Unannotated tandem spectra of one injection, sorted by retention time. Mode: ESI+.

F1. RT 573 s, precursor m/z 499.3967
{"mz_array": [499.3972,497.8128,497.3326,497.2415,459.8258,455.3471,446.2157,362.9218,320.8668,315.2877,251.0898,226.9533,221.1436,158.9633],
 "intensity_array": [1.000,0.043,0.046,0.076,0.038,0.036,0.046,0.044,0.055,0.074,0.051,0.208,0.041,0.038]}

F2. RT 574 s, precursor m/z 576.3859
{"mz_array": [576.3809,574.4161,574.2851,573.9016,573.4309,565.3878,555.4360,487.2377,476.4297,404.7402,362.9299,304.9036,279.2333,226.9527],
 "intensity_array": [1.000,0.159,0.119,0.247,0.147,0.141,0.105,0.113,0.121,0.103,0.217,0.111,0.105,0.105]}

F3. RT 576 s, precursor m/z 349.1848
{"mz_array": [349.1840,347.1537,347.0938,346.2490,335.2935,333.2942,309.1022,279.1435,220.9365,217.1603,160.1331],
 "intensity_array": [1.000,0.122,0.046,0.057,0.064,0.087,0.065,0.046,0.053,0.047,0.108]}

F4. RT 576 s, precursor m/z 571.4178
{"mz_array": [571.4157,569.3635,569.3144,567.8757,554.3456,553.5390,552.5383,552.4541,528.0046,341.3594,303.3002,287.1546,161.1169,142.9458],
 "intensity_array": [1.000,0.132,0.463,0.088,0.090,0.100,0.108,0.094,0.100,0.086,0.092,0.090,0.096,0.102]}

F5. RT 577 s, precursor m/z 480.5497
{"mz_array": [480.5471,478.3788,477.3345,442.4190,441.1556,411.2363,291.2424,277.2148,261.1447,229.2761,228.2496,226.9465,133.0920,97.0954],
 "intensity_array": [1.000,0.074,0.065,0.049,0.055,0.045,0.080,0.049,0.053,0.051,0.049,0.070,0.052,0.054]}

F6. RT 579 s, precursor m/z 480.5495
{"mz_array": [480.5489,478.7783,478.3218,477.3596,474.2990,461.2780,460.7951,459.4076,445.0225,430.2632,419.7352,278.7146,254.1360,178.1071],
 "intensity_array": [1.000,0.037,0.034,0.043,0.040,0.033,0.040,0.036,0.037,0.034,0.036,0.035,0.034,0.033]}

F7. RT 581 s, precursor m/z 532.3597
{"mz_array": [532.3589,529.8115,529.3757,529.3325,529.2923,521.8569,521.3716,395.7339,380.7776,371.3221,310.8227,297.3163,226.9511,143.9422],
 "intensity_array": [1.000,0.135,0.211,0.113,0.172,0.164,0.160,0.115,0.100,0.096,0.109,0.100,0.170,0.098]}

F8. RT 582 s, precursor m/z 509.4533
{"mz_array": [509.4552,507.4315,507.3998,507.3212,490.4016,442.3062,381.3193,276.1622,218.0881,199.0621,182.0814,172.0740,167.1134,142.9435],
 "intensity_array": [1.000,0.125,0.087,0.360,0.084,0.082,0.088,0.104,0.077,0.079,0.077,0.079,0.081,0.092]}

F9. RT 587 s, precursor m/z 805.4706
{"mz_array": [805.4716,794.1855,738.8503,651.2274,634.8807,518.4296,518.2529,480.5438,362.9441,341.2858,339.2483,227.0516,158.9659,106.0698],
 "intensity_array": [1.000,0.093,0.106,0.104,0.089,0.089,0.098,0.098,0.087,0.095,0.112,0.120,0.145,0.108]}

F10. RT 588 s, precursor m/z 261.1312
{"mz_array": [261.1293,259.2837,259.1482,259.1132,259.0786,238.8796,230.8611,212.1624,194.8752,175.9174,159.1198],
 "intensity_array": [1.000,0.102,0.121,0.153,0.090,0.073,0.066,0.081,0.054,0.049,0.068]}

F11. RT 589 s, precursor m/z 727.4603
{"mz_array": [727.4574,725.4673,724.5357,713.3028,649.4968,594.8187,541.3444,535.2769,460.9235,456.8392,226.9479,213.8675,142.9482,135.0046],
 "intensity_array": [1.000,0.171,0.114,0.096,0.094,0.098,0.104,0.131,0.088,0.096,0.102,0.092,0.088,0.104]}

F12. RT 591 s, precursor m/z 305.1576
{"mz_array": [305.1576,303.2377,303.1454,303.1075,274.1186,272.8810,238.9072,216.9022,211.8639,201.1680,200.1446,160.9678,143.1077,128.9573],
 "intensity_array": [1.000,0.057,0.117,0.091,0.050,0.059,0.064,0.047,0.050,0.045,0.048,0.066,0.073,0.062]}

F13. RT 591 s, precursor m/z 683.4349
{"mz_array": [683.4340,681.4921,681.4342,621.3285,548.4709,537.8353,505.3802,378.2947,306.2360,277.2314,271.9843,227.2045,226.9496,125.9398],
 "intensity_array": [1.000,0.163,0.134,0.080,0.080,0.085,0.088,0.140,0.092,0.081,0.102,0.104,0.094,0.092]}

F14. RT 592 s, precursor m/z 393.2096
{"mz_array": [393.2074,391.3251,391.2290,391.1896,362.1913,270.9708,231.2118,226.9499,201.1199,167.0320,166.9820,158.9615,151.0772,122.0571],
 "intensity_array": [1.000,0.087,0.073,0.072,0.078,0.072,0.070,0.108,0.070,0.072,0.073,0.076,0.073,0.080]}

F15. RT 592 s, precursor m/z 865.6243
{"mz_array": [865.6223,863.6024,863.5417,461.0641,442.3142,363.2434,324.2272,313.2693,281.1453,264.9276,226.9523,216.9226,186.1048,158.9615],
 "intensity_array": [1.000,0.183,0.120,0.095,0.091,0.093,0.110,0.108,0.112,0.091,0.181,0.122,0.106,0.106]}

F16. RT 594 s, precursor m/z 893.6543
{"mz_array": [893.6467,891.5748,826.8881,823.6006,822.6093,821.5880,744.4808,742.8743,654.9089,585.2939,387.0476,173.1328,148.9272,105.0758],
 "intensity_array": [1.000,0.126,0.096,0.165,0.287,0.126,0.122,0.106,0.091,0.106,0.126,0.091,0.108,0.091]}

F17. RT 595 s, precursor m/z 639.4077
{"mz_array": [639.4065,636.5007,606.4023,478.2815,446.8840,309.1928,287.1402,284.2774,283.2631,272.1941,271.2459,226.9553,213.1082,97.1110],
 "intensity_array": [1.000,0.078,0.093,0.088,0.088,0.085,0.108,0.118,0.123,0.093,0.097,0.088,0.077,0.083]}

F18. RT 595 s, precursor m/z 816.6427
{"mz_array": [816.6430,814.5534,800.6428,605.3100,530.3814,529.3677,456.8390,442.3270,432.9053,361.2322,265.9589,255.0601,248.0902,175.1131],
 "intensity_array": [1.000,0.211,0.207,0.199,0.227,0.227,0.183,0.275,0.215,0.183,0.183,0.215,0.195,0.187]}

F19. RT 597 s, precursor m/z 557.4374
{"mz_array": [557.4360,555.3962,555.3185,554.2961,527.8254,441.2189,427.2183,391.1233,329.2462,288.9175,264.7078,243.1312,229.0565,220.9380],
 "intensity_array": [1.000,0.122,0.222,0.124,0.102,0.098,0.098,0.092,0.098,0.141,0.106,0.092,0.096,0.098]}

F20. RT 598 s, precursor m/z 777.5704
{"mz_array": [777.5703,775.5826,775.4604,774.8732,774.6136,773.6193,772.6344,656.5246,655.5160,631.4309,430.9205,407.2631,333.9541,226.9549],
 "intensity_array": [1.000,0.011,0.123,0.014,0.018,0.025,0.010,0.015,0.013,0.010,0.009,0.009,0.009,0.021]}

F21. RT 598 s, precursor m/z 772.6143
{"mz_array": [772.6168,770.5532,755.5959,673.5177,655.5074,630.3311,566.8699,498.8948,486.3498,485.3402,430.9067,226.9516,184.8907,133.0853],
 "intensity_array": [1.000,0.162,0.184,0.197,0.322,0.157,0.197,0.257,0.197,0.178,0.181,0.249,0.151,0.165]}

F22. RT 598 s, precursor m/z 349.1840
{"mz_array": [349.1827,347.2892,347.2055,346.8051,266.2027,265.0382,209.0865,170.0698,160.1308,123.9490],
 "intensity_array": [1.000,0.255,0.103,0.067,0.072,0.092,0.090,0.083,0.065,0.067]}

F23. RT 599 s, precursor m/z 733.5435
{"mz_array": [733.5396,731.5286,730.5684,730.4221,729.5597,653.5106,430.9132,413.2657,411.4777,396.3284,260.1105,226.9555,210.9555,158.9643],
 "intensity_array": [1.000,0.155,0.113,0.120,0.093,0.105,0.118,0.175,0.095,0.089,0.082,0.107,0.082,0.095]}

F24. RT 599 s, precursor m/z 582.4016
{"mz_array": [582.4005,580.5286,580.3486,579.3586,571.9006,571.4105,561.3879,535.4708,512.4747,511.4197,456.8524,442.8627,226.9515,109.0837],
 "intensity_array": [1.000,0.175,0.183,0.130,0.107,0.107,0.107,0.101,0.101,0.185,0.115,0.117,0.109,0.117]}

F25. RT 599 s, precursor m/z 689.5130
{"mz_array": [689.5146,687.5632,687.4816,687.4143,685.5659,530.3814,472.9136,455.1863,439.3148,234.0779,217.1075,158.9643,152.0699,141.0700],
 "intensity_array": [1.000,0.102,0.143,0.159,0.096,0.094,0.098,0.108,0.102,0.094,0.215,0.104,0.118,0.106]}

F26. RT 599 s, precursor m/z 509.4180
{"mz_array": [509.4173,507.7979,507.4311,507.3277,507.0954,477.3077,475.8131,465.3340,445.1780,432.4500,380.3621,330.9020,158.9591,142.9482],
 "intensity_array": [1.000,0.026,0.014,0.065,0.013,0.011,0.010,0.011,0.014,0.012,0.010,0.012,0.017,0.012]}

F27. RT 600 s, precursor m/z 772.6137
{"mz_array": [772.6179,674.5280,673.5143,656.5225,655.5127,572.8237,566.8873,507.2567,485.3434,299.1207,271.8990,226.9546,222.7893,133.0902],
 "intensity_array": [0.860,0.320,0.427,0.613,1.000,0.292,0.584,0.298,0.646,0.326,0.292,0.657,0.320,0.298]}

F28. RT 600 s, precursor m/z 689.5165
{"mz_array": [689.5151,686.4452,560.3582,520.2215,420.8802,352.8686,304.2680,302.2024,226.9676,226.9467,219.1357,219.1150,218.1057,217.1054],
 "intensity_array": [1.000,0.105,0.100,0.108,0.113,0.088,0.088,0.117,0.087,0.085,0.095,0.087,0.223,0.248]}

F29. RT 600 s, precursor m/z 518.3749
{"mz_array": [518.3688,475.3449,474.3163,473.3197,452.3651,451.3724,418.2546,417.2924,361.3344,361.1953,306.1351,305.1300,176.1445,129.0523],
 "intensity_array": [0.377,0.198,0.319,1.000,0.222,0.673,0.280,0.206,0.214,0.856,0.370,0.696,0.191,0.210]}

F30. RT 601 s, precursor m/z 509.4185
{"mz_array": [509.4181,507.8049,507.3254,507.2741,507.2026,506.5574,474.2642,467.8109,427.3617,381.1775,269.2928,217.0986,206.2011,165.0895],
 "intensity_array": [1.000,0.058,0.144,0.026,0.029,0.026,0.028,0.026,0.026,0.026,0.026,0.027,0.029,0.028]}

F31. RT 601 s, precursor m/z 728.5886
{"mz_array": [728.5851,726.4667,711.6342,711.5528,594.9688,592.8152,508.3059,504.2085,459.2778,257.0961,254.1582,177.1112,169.1986,133.0842],
 "intensity_array": [1.000,0.116,0.114,0.109,0.072,0.101,0.072,0.075,0.091,0.076,0.078,0.075,0.079,0.104]}

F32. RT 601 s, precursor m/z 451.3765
{"mz_array": [451.3736,449.4893,449.2730,448.8850,448.2611,416.3820,414.2635,413.2664,408.1907,252.8748,247.9380,205.9211,189.0377,103.0396],
 "intensity_array": [1.000,0.056,0.059,0.061,0.063,0.056,0.102,0.181,0.056,0.063,0.059,0.061,0.061,0.059]}

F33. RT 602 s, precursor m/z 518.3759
{"mz_array": [516.3532,515.3272,502.3421,479.3471,474.3169,473.3153,453.4082,452.3879,451.3730,361.1899,305.1344,238.9902,188.1057,163.1492],
 "intensity_array": [0.182,0.172,0.138,0.197,0.155,0.243,0.138,0.187,1.000,0.153,0.265,0.131,0.126,0.126]}

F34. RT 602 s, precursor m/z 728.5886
{"mz_array": [728.5870,726.5317,712.5625,711.5615,664.4788,662.0288,638.4913,484.3074,460.2869,352.8984,327.3383,175.1000,139.0348,127.1546],
 "intensity_array": [1.000,0.116,0.111,0.218,0.091,0.102,0.115,0.089,0.124,0.092,0.111,0.105,0.102,0.096]}

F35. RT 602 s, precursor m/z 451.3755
{"mz_array": [451.3744,449.4949,449.3488,449.1635,448.2786,432.8101,413.2578,405.2608,369.1468,327.1331,215.1938,147.9962,127.1488],
 "intensity_array": [1.000,0.069,0.056,0.111,0.054,0.101,0.146,0.079,0.077,0.079,0.092,0.077,0.081]}

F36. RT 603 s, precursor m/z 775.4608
{"mz_array": [775.4577,773.4888,772.4812,771.4806,688.9302,656.5171,655.5117,586.9761,499.9008,485.3428,417.1622,362.9212,330.1168,226.9533],
 "intensity_array": [1.000,0.083,0.123,0.175,0.059,0.157,0.220,0.055,0.054,0.076,0.054,0.082,0.058,0.122]}

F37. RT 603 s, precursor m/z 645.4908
{"mz_array": [645.4904,643.4577,643.4090,643.3422,642.4149,607.3438,581.5161,577.3481,509.4164,493.4428,385.2099,344.2298,326.2194,294.9384],
 "intensity_array": [1.000,0.074,0.081,0.147,0.083,0.071,0.073,0.066,0.065,0.077,0.065,0.063,0.065,0.108]}

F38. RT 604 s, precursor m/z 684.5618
{"mz_array": [684.5588,681.9066,681.4256,668.5497,667.5333,613.3527,434.4637,415.2589,383.3528,322.2058,260.9165,227.9650,177.1163,158.9666],
 "intensity_array": [1.000,0.079,0.106,0.171,0.450,0.083,0.072,0.117,0.077,0.079,0.076,0.079,0.079,0.077]}

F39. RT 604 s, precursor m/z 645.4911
{"mz_array": [645.4893,643.4121,643.3624,642.9219,642.4957,642.4575,642.4149,641.4194,577.2478,573.9340,454.2521,444.8576,210.9957,123.1193],
 "intensity_array": [1.000,0.126,0.091,0.093,0.093,0.091,0.156,0.130,0.106,0.083,0.083,0.108,0.087,0.083]}

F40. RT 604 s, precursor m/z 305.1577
{"mz_array": [305.1577,303.1095,281.0721,238.9134,238.1572,233.1498,158.9641,148.0398,136.1169],
 "intensity_array": [1.000,0.170,0.059,0.068,0.072,0.061,0.056,0.076,0.052]}

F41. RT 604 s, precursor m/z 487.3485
{"mz_array": [487.3536,485.7910,485.3451,485.2909,442.3396,441.3409,420.8043,419.2487,403.7638,327.2843,272.1550,226.9556,173.0754,129.9877],
 "intensity_array": [1.000,0.157,0.121,0.339,0.087,0.087,0.093,0.112,0.089,0.084,0.084,0.121,0.084,0.082]}

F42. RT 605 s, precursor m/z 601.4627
{"mz_array": [601.4626,599.8822,586.5134,564.4944,532.3613,510.7905,500.4305,461.9152,421.1718,263.0942,255.0983,192.1232,185.1342,177.0551],
 "intensity_array": [1.000,0.098,0.082,0.100,0.084,0.104,0.089,0.093,0.082,0.086,0.086,0.086,0.098,0.084]}

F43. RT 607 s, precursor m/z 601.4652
{"mz_array": [601.4606,599.8920,599.3336,598.9224,598.4093,537.4431,461.3508,421.1678,415.2662,333.3539,332.1812,203.1148,177.0569,131.0838],
 "intensity_array": [1.000,0.066,0.107,0.063,0.077,0.060,0.063,0.068,0.063,0.060,0.063,0.070,0.069,0.059]}

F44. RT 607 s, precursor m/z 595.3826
{"mz_array": [595.3786,592.7380,592.4781,592.3844,576.2632,560.8876,525.2794,509.3432,459.3609,447.1034,327.2267,316.1718,296.3254,252.8760],
 "intensity_array": [1.000,0.106,0.096,0.096,0.106,0.104,0.200,0.098,0.150,0.098,0.096,0.108,0.098,0.213]}

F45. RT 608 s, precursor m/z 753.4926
{"mz_array": [753.4886,751.5227,744.0476,709.4890,689.5270,673.5231,590.3325,589.4913,514.8831,362.9265,315.0157,288.9715,277.2150,226.9617],
 "intensity_array": [1.000,0.077,0.032,0.062,0.032,0.042,0.036,0.034,0.034,0.042,0.034,0.035,0.033,0.032]}

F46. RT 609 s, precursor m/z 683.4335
{"mz_array": [683.4373,681.4077,680.3715,618.5637,613.3442,561.5336,509.4287,505.3849,412.3715,403.1323,386.8681,348.2963,320.8673,113.0984],
 "intensity_array": [1.000,0.151,0.125,0.098,0.186,0.098,0.104,0.092,0.092,0.096,0.102,0.098,0.118,0.104]}

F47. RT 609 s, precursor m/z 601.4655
{"mz_array": [601.4648,599.3450,598.5170,592.2438,581.5018,552.3558,535.3358,489.4191,396.8035,158.9641],
 "intensity_array": [1.000,0.008,0.008,0.006,0.006,0.005,0.006,0.007,0.005,0.010]}

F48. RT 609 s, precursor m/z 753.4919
{"mz_array": [753.4901,751.4717,710.4988,709.4945,670.8713,553.3713,547.0875,492.3957,301.2102,260.2286,259.2507,226.9528,211.2126,170.1034],
 "intensity_array": [1.000,0.018,0.036,0.045,0.017,0.021,0.014,0.014,0.014,0.013,0.015,0.017,0.016,0.014]}

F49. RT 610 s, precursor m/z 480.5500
{"mz_array": [480.5501,478.3561,463.0237,460.2656,430.2964,417.3778,396.2408,389.3420,299.9749,268.2684,265.9622,229.2310,209.1841,127.1488],
 "intensity_array": [1.000,0.056,0.056,0.067,0.057,0.065,0.054,0.054,0.062,0.067,0.091,0.057,0.054,0.058]}

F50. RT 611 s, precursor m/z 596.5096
{"mz_array": [596.5112,580.4904,579.4827,555.6537,525.2932,385.3582,384.2028,341.3344,327.2018,236.2373,226.9524,189.0871,177.1104,133.0874],
 "intensity_array": [1.000,0.482,0.753,0.090,0.102,0.112,0.097,0.197,0.125,0.104,0.094,0.127,0.210,0.137]}

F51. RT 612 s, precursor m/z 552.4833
{"mz_array": [552.4789,550.6277,549.3666,537.4731,536.4592,535.4528,529.0148,481.2585,425.2131,298.3434,283.1741,221.1408,177.1130,140.1495],
 "intensity_array": [0.469,0.188,0.271,0.175,0.315,1.000,0.164,0.205,0.164,0.209,0.171,0.212,0.178,0.182]}

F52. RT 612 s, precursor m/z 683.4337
{"mz_array": [683.4313,668.4767,616.4520,601.5215,545.3563,524.2374,523.2445,408.1630,329.2642,291.1069,280.2654,278.9010,272.9470,167.0671],
 "intensity_array": [1.000,0.100,0.097,0.081,0.095,0.077,0.109,0.076,0.074,0.079,0.081,0.087,0.076,0.093]}

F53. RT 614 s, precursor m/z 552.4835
{"mz_array": [552.4826,550.6287,549.6277,549.3572,548.8488,536.4598,535.4550,342.2683,341.3402,291.8340,216.9229,177.1126,135.1157,105.0719],
 "intensity_array": [0.377,0.302,0.228,0.180,0.177,0.611,1.000,0.150,0.254,0.153,0.189,0.258,0.228,0.159]}

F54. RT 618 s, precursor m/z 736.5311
{"mz_array": [736.5310,734.5721,732.8184,732.4016,472.1692,430.9160,409.2171,351.2331,281.0022,265.9720,246.0070,226.9484,207.1111,158.9648],
 "intensity_array": [1.000,0.096,0.071,0.090,0.065,0.090,0.068,0.084,0.065,0.072,0.072,0.114,0.089,0.076]}

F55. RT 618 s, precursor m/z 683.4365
{"mz_array": [683.4328,681.4301,584.4718,513.5563,414.7838,353.2801,323.2821,297.2757,271.0367,252.1286,226.9510,221.1378,191.1783,158.9676],
 "intensity_array": [1.000,0.179,0.112,0.088,0.088,0.115,0.100,0.098,0.102,0.085,0.088,0.121,0.090,0.094]}

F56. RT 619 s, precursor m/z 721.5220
{"mz_array": [721.5200,719.8260,719.7907,719.5387,718.8109,717.3964,612.0767,476.3864,362.9252,342.3272,313.3225,226.9456,158.9630,147.0800],
 "intensity_array": [1.000,0.096,0.096,0.116,0.115,0.091,0.096,0.096,0.096,0.094,0.098,0.141,0.122,0.083]}

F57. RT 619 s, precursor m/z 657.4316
{"mz_array": [657.4326,655.3856,580.5137,579.2485,575.2605,571.2482,473.9179,419.2626,388.8553,314.0275,306.1805,303.1260,258.1656,173.0833],
 "intensity_array": [1.000,0.125,0.060,0.064,0.063,0.066,0.073,0.060,0.060,0.062,0.062,0.063,0.066,0.060]}

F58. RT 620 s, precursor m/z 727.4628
{"mz_array": [727.4614,724.5572,709.5298,659.3485,658.4452,657.4290,649.2787,568.4865,455.0798,321.1136,320.8700,252.8769,181.0731,94.0776],
 "intensity_array": [1.000,0.113,0.097,0.090,0.127,0.278,0.090,0.103,0.094,0.092,0.127,0.099,0.090,0.089]}

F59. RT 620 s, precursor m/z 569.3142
{"mz_array": [569.3116,567.6388,567.5369,567.3985,567.3082,501.4285,437.2561,423.1552,362.9279,294.9389,228.9562,226.9543,158.9628,113.9955],
 "intensity_array": [1.000,0.091,0.113,0.091,0.127,0.088,0.088,0.088,0.145,0.082,0.123,0.469,0.127,0.098]}

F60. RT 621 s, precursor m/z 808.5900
{"mz_array": [808.5897,806.6129,806.5944,805.5961,737.8279,736.5266,628.5053,610.2557,498.9025,439.9818,340.2166,262.1523,226.9515,177.1231],
 "intensity_array": [1.000,0.100,0.118,0.253,0.086,0.131,0.100,0.084,0.091,0.084,0.092,0.086,0.144,0.084]}

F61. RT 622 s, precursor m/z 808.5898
{"mz_array": [808.5894,806.6017,805.6066,805.5078,737.5433,736.5370,642.7278,443.0013,430.9145,353.1603,353.0593,291.2324,226.9514,170.0619],
 "intensity_array": [1.000,0.178,0.128,0.084,0.193,0.166,0.066,0.070,0.066,0.070,0.075,0.070,0.249,0.070]}

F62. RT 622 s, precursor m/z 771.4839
{"mz_array": [771.4832,752.5694,751.5909,590.5355,589.5516,588.5234,566.8874,498.9012,430.9114,362.9301,260.2359,229.1557,226.9513,142.9365],
 "intensity_array": [1.000,0.201,0.270,0.129,0.133,0.141,0.257,0.139,0.133,0.149,0.292,0.141,0.413,0.166]}

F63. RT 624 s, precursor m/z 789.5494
{"mz_array": [789.5472,787.5753,786.5851,778.9203,729.5201,677.4160,616.4769,479.2580,447.3184,280.1122,260.2401,254.0697,251.0915,226.9563],
 "intensity_array": [1.000,0.165,0.109,0.107,0.209,0.127,0.097,0.099,0.113,0.111,0.097,0.095,0.097,0.095]}

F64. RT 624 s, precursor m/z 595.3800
{"mz_array": [595.3806,593.8196,593.4801,593.3671,593.3339,593.2742,593.1893,592.4689,548.9330,525.2845,441.7626,391.7967,382.3601,346.3048],
 "intensity_array": [1.000,0.092,0.166,0.164,0.117,0.112,0.096,0.092,0.110,0.153,0.094,0.094,0.110,0.101]}

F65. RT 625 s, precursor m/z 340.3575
{"mz_array": [340.3575,338.3524,338.1133,297.8592,282.7232,273.1643,233.9014,219.1271],
 "intensity_array": [1.000,0.101,0.046,0.044,0.048,0.044,0.056,0.054]}

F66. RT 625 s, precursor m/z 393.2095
{"mz_array": [393.2103,391.1938,390.1834,362.1866,324.2673,254.2697,241.1802,238.9042,195.1311,173.0835,158.9869,158.9629,156.0942,77.0844],
 "intensity_array": [1.000,0.087,0.064,0.067,0.071,0.063,0.064,0.063,0.071,0.080,0.061,0.155,0.067,0.070]}

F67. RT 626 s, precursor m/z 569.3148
{"mz_array": [569.3151,567.5209,567.4877,554.4635,538.3716,487.3351,364.9265,362.9295,346.1939,294.9364,226.9487,158.9638,123.1172,70.8785],
 "intensity_array": [1.000,0.092,0.098,0.123,0.094,0.094,0.100,0.160,0.098,0.092,0.190,0.276,0.092,0.094]}

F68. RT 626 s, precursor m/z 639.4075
{"mz_array": [639.4062,636.4362,571.3482,570.3118,485.3156,465.7946,348.2147,301.2242,282.0741,242.0895,224.1640,178.0569,177.0537,158.9638],
 "intensity_array": [1.000,0.054,0.054,0.080,0.056,0.053,0.053,0.068,0.066,0.071,0.057,0.106,0.105,0.094]}

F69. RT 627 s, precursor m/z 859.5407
{"mz_array": [859.5413,856.7096,856.5269,762.5652,675.0536,443.3115,442.2967,441.2957,435.3439,378.3040,303.2795,265.9655,207.0624,164.9132],
 "intensity_array": [0.376,0.105,0.175,0.146,0.111,0.121,0.296,1.000,0.115,0.107,0.111,0.146,0.123,0.115]}

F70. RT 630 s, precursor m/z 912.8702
{"mz_array": [910.5392,908.5485,653.2963,624.4730,497.5701,496.5735,495.5687,494.5663,492.5348,401.9423,255.1874,226.9508,200.9480,158.9641],
 "intensity_array": [0.083,0.080,0.068,0.059,0.060,0.070,0.486,1.000,0.085,0.065,0.058,0.130,0.064,0.113]}

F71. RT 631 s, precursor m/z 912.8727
{"mz_array": [910.6350,909.6712,909.5231,908.6859,706.3828,646.5580,553.4556,522.5933,496.5711,495.5685,494.5642,493.7214,226.9542,153.0382],
 "intensity_array": [0.105,0.076,0.059,0.065,0.055,0.054,0.057,0.053,0.120,0.360,1.000,0.052,0.070,0.055]}

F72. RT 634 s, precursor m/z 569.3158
{"mz_array": [569.3118,567.5081,567.3932,566.3755,430.9083,362.9238,358.3120,357.3139,344.7581,294.2787,226.9525,161.0259,158.9685,136.1169],
 "intensity_array": [1.000,0.552,0.464,0.096,0.105,0.178,0.104,0.182,0.101,0.211,0.215,0.090,0.102,0.093]}

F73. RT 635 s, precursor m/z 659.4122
{"mz_array": [659.4132,657.5201,657.4614,657.3625,656.5305,655.4120,566.3686,458.8492,448.2646,447.2694,381.1466,320.8654,235.1308,164.9195],
 "intensity_array": [1.000,0.089,0.117,0.392,0.111,0.087,0.092,0.112,0.089,0.462,0.087,0.120,0.223,0.153]}

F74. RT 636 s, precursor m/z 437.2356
{"mz_array": [437.2358,435.3805,435.2286,434.7472,434.2867,422.7502,401.4120,376.3980,353.1268,321.8623,315.1505,251.2761,212.2437,184.8906],
 "intensity_array": [1.000,0.126,0.051,0.046,0.065,0.044,0.043,0.049,0.045,0.044,0.044,0.046,0.044,0.042]}

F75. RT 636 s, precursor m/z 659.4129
{"mz_array": [659.4119,657.4326,657.3665,634.1942,524.8349,447.2703,388.8672,265.9591,243.0846,236.1346,235.1334,226.9565,173.1514,149.1340],
 "intensity_array": [1.000,0.091,0.337,0.089,0.116,0.486,0.120,0.118,0.095,0.223,0.223,0.086,0.095,0.095]}

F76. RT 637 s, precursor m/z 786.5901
{"mz_array": [786.5807,784.5333,782.5222,715.4337,677.4199,617.4111,485.3552,430.9185,293.1820,279.0841,260.2408,226.9507,158.9659,149.1048],
 "intensity_array": [1.000,0.424,0.187,0.221,0.221,0.275,0.195,0.248,0.229,0.240,0.321,0.252,0.347,0.202]}

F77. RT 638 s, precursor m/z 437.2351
{"mz_array": [437.2351,435.3699,435.2136,435.1779,434.3563,394.3299,347.1646,309.9848,301.1621,298.3504,179.1040,161.0968,150.0664,133.0899],
 "intensity_array": [1.000,0.059,0.061,0.058,0.053,0.059,0.052,0.053,0.055,0.053,0.066,0.052,0.054,0.077]}

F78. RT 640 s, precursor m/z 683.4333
{"mz_array": [683.4322,681.4388,681.3168,680.3864,650.4521,647.4596,619.3859,507.2211,493.2310,372.2740,362.9291,360.4272,282.8937,264.9247],
 "intensity_array": [1.000,0.180,0.069,0.078,0.074,0.080,0.074,0.066,0.080,0.066,0.091,0.069,0.068,0.087]}

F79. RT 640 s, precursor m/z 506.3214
{"mz_array": [504.2860,503.4925,496.3122,490.6839,441.2961,438.2444,437.2314,428.2884,421.2225,370.3334,298.1785,276.1954,252.9605,228.0274],
 "intensity_array": [0.306,0.559,0.282,0.288,0.830,0.353,1.000,0.282,0.382,0.488,0.294,0.371,0.329,0.306]}

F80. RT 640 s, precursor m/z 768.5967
{"mz_array": [765.5624,765.5168,702.8700,698.9498,634.8723,570.5209,566.8935,498.8996,430.9172,362.9309,336.9722,260.2388,226.9510,158.9637],
 "intensity_array": [0.427,0.360,0.360,0.372,0.372,0.342,0.427,0.677,1.000,0.512,0.421,0.390,0.738,0.469]}

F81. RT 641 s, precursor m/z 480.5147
{"mz_array": [480.5145,477.3079,446.8006,442.3051,441.2961,410.1557,395.1324,292.2694,281.1056,256.2595,242.2784,228.2318,226.9570,225.1514],
 "intensity_array": [1.000,0.122,0.068,0.257,0.586,0.061,0.065,0.059,0.063,0.107,0.103,0.075,0.068,0.063]}

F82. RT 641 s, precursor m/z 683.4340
{"mz_array": [683.4327,680.4337,650.4422,613.3375,494.5736,336.0667,294.2427,274.2111,243.9386,232.9069,227.9583,226.9539,164.0378,129.9923],
 "intensity_array": [1.000,0.064,0.074,0.095,0.080,0.064,0.080,0.074,0.065,0.067,0.074,0.099,0.064,0.070]}

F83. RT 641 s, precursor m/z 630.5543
{"mz_array": [630.5509,628.4310,628.3924,628.3543,628.3007,627.4824,627.3859,595.8580,430.9163,362.9228,226.9540,182.9338,158.9638,133.0898],
 "intensity_array": [1.000,0.113,0.113,0.125,0.096,0.113,0.142,0.091,0.116,0.125,0.190,0.103,0.156,0.099]}

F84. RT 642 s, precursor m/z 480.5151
{"mz_array": [480.5154,443.3870,443.3112,442.3060,441.2939,413.2936,404.1200,397.1805,256.2674,228.2311,175.9544,166.0910,158.9667,146.0753],
 "intensity_array": [1.000,0.064,0.082,0.146,0.530,0.065,0.067,0.072,0.198,0.113,0.071,0.076,0.061,0.061]}

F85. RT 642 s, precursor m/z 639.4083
{"mz_array": [639.4062,637.4675,637.3986,620.3967,596.6454,593.2763,571.2769,569.3248,449.2102,289.2355,262.1300,211.1693,174.9342,142.9412],
 "intensity_array": [1.000,0.100,0.165,0.071,0.074,0.082,0.071,0.109,0.069,0.074,0.072,0.081,0.069,0.081]}

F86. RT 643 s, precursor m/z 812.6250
{"mz_array": [812.6130,810.5640,808.6489,808.5980,596.4363,472.8225,405.1489,396.9782,324.9591,287.1205,207.1884,200.9519,181.1252,113.0625],
 "intensity_array": [0.756,0.949,0.705,0.756,0.692,0.680,0.667,0.667,0.692,0.680,0.744,0.731,1.000,0.808]}

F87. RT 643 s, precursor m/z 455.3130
{"mz_array": [455.3127,453.2926,453.2526,453.2083,453.1755,421.2251,415.3132,413.2724,352.3941,320.8632,275.1100,258.2839,176.0230,166.0884],
 "intensity_array": [1.000,0.116,0.189,0.086,0.076,0.079,0.121,0.118,0.074,0.128,0.153,0.098,0.072,0.094]}

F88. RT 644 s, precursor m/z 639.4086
{"mz_array": [639.4062,637.4461,637.3531,636.4120,570.3271,569.3033,521.2795,505.3715,437.1895,430.9130,391.1940,226.9572,212.1741,148.9299],
 "intensity_array": [1.000,0.213,0.118,0.164,0.110,0.327,0.110,0.118,0.101,0.099,0.099,0.101,0.108,0.116]}

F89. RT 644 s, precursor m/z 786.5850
{"mz_array": [786.5925,783.4254,782.5712,730.5335,729.5266,677.4230,654.5566,600.5163,595.4191,505.2847,297.0931,280.0978,279.0844,158.9617],
 "intensity_array": [0.340,0.240,0.281,0.269,1.000,0.299,0.229,0.236,0.229,0.225,0.255,0.373,0.340,0.354]}

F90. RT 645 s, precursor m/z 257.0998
{"mz_array": [257.0984,255.1853,255.1585,255.1143,241.0903,239.1487,239.1258,238.8858,213.2103,203.0978,187.0591,177.1152,166.8613,162.9663],
 "intensity_array": [1.000,0.070,0.075,0.104,0.055,0.136,0.073,0.055,0.067,0.066,0.057,0.066,0.061,0.067]}

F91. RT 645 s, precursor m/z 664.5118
{"mz_array": [664.5091,662.7474,662.4581,661.4592,647.5084,646.4953,455.3091,438.2346,388.8484,362.9302,294.9395,284.9325,271.0923,185.8959],
 "intensity_array": [1.000,0.100,0.100,0.116,0.105,0.094,0.084,0.085,0.089,0.148,0.121,0.096,0.087,0.093]}

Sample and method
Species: Cyanobacteria
Mass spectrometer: maXis
Preparation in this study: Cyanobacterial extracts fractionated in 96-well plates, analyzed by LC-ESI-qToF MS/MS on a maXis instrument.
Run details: method: LC-ESI-qToF MS/MS, maXis
Study: Cyanobacteria
